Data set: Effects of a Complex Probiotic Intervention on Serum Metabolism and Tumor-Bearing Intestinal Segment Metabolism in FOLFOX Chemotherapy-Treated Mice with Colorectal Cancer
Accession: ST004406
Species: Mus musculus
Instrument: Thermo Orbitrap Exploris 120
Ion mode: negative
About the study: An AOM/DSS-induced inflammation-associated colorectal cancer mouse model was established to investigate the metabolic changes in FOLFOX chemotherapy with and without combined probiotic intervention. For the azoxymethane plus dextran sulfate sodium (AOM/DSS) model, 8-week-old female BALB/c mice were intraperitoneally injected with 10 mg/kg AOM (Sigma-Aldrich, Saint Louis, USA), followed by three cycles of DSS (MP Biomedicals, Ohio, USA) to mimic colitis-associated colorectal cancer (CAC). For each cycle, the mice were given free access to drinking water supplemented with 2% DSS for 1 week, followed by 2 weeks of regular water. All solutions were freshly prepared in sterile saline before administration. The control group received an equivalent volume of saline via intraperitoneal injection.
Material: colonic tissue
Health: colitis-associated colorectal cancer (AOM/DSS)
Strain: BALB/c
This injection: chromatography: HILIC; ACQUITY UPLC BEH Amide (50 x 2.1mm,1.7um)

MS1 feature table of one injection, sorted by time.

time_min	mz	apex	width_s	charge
3.09	726.744	3.2e5	7	1
3.09	659.775	3.2e5	5	-
3.09	137.996	3.1e5	14	-
3.09	660.766	2.4e5	5	-
3.09	926.668	1.7e5	5	-
3.11	155.021	9.3e5	7	-
3.11	75.008	7.6e5	6	-
3.11	644.799	3.1e5	9	-
3.11	646.798	2.1e5	11	-
3.11	759.734	2.0e5	5	-
3.12	448.845	1.0e6	9	1
3.12	189.087	7.0e5	3	-
3.12	546.822	5.1e5	9	1
3.12	72.993	4.7e5	10	-
3.12	154.037	4.2e5	14	-
3.12	728.727	2.6e5	5	-
3.12	393.882	2.6e5	11	-
3.12	160.949	2.0e5	7	-
3.13	135.029	1.1e6	7	1
3.13	530.791	4.2e5	8	-
3.13	628.767	3.9e5	8	1
3.13	112.985	2.7e5	7	-
3.13	592.812	2.4e5	7	-
3.13	630.747	2.0e5	5	-
3.13	730.711	1.6e5	6	-
3.14	432.814	7.1e5	8	1
3.14	590.811	4.7e5	8	-
3.14	254.890	2.4e5	9	-
3.14	494.833	2.0e5	9	-
3.14	125.900	1.9e5	12	-
3.14	532.790	1.8e5	8	-
3.14	292.827	1.6e5	9	-
3.14	156.005	1.6e5	12	-
3.14	396.856	1.5e5	9	-
3.15	350.868	1.9e6	9	1
3.15	334.837	1.3e6	9	1
3.15	252.892	1.0e6	9	-
3.15	201.113	4.5e5	3	-
3.15	492.834	4.5e5	9	-
3.15	394.858	4.4e5	10	-
3.15	123.902	4.1e5	12	-
3.15	296.882	3.2e5	9	-
3.15	103.003	2.8e5	11	-
3.15	181.014	2.2e5	11	-
3.16	236.860	1.3e6	9	-
3.16	171.066	1.1e6	3	-
3.16	292.060	3.4e5	7	-
3.16	238.858	2.7e5	9	-
3.17	175.072	1.0e6	3	-
3.17	227.067	6.5e5	8	1
3.17	215.103	3.0e5	3	-
3.18	228.027	6.5e5	4	-
3.18	211.001	2.6e5	3	-
3.18	350.108	2.4e5	5	1
3.20	493.831	2.7e5	9	-
3.20	591.808	2.3e5	12	-
3.20	161.944	1.8e5	10	-
3.21	395.853	3.0e5	10	-
3.21	242.043	2.4e5	3	-
3.21	572.858	2.3e5	9	-
3.21	353.843	2.3e5	9	-
3.22	515.101	1.3e6	3	1
3.22	165.040	6.0e5	6	-
3.22	196.001	5.2e5	5	-
3.22	321.082	4.6e5	3	-
3.22	474.882	3.2e5	8	1
3.22	274.104	3.0e5	3	-
3.22	182.031	2.9e5	14	-
3.22	191.055	2.7e5	4	-
3.22	135.023	2.1e5	3	-
3.22	553.057	1.8e5	3	-
3.23	185.093	1.4e6	3	1
3.24	162.939	7.6e5	8	-
3.24	278.928	5.2e5	6	-
3.24	376.905	4.5e5	8	1
3.24	334.894	3.8e5	6	-
3.24	163.024	3.2e5	6	-
3.24	217.107	3.1e5	3	-
3.24	236.004	2.6e5	7	-
3.24	432.871	2.4e5	6	-
3.24	236.918	2.2e5	6	-
3.24	318.863	1.8e5	6	-
3.24	490.913	1.8e5	8	-
3.24	392.936	1.6e5	8	-
3.24	201.124	1.6e5	3	-
3.25	294.028	1.1e6	3	1
3.25	245.139	4.3e5	3	-
3.25	136.964	3.0e5	3	-
3.25	264.040	1.7e5	3	-
3.25	202.083	1.7e5	3	-
3.26	128.035	1.5e6	3	-
3.26	199.035	1.4e6	3	-
3.26	378.103	1.1e6	3	1
3.26	179.055	4.8e5	6	-
3.26	165.019	2.9e5	10	-
3.28	282.028	1.3e6	3	-
3.28	254.014	8.1e5	4	-
3.28	293.175	5.3e5	11	1
3.28	286.059	4.9e5	3	-
3.28	504.085	3.4e5	2	-
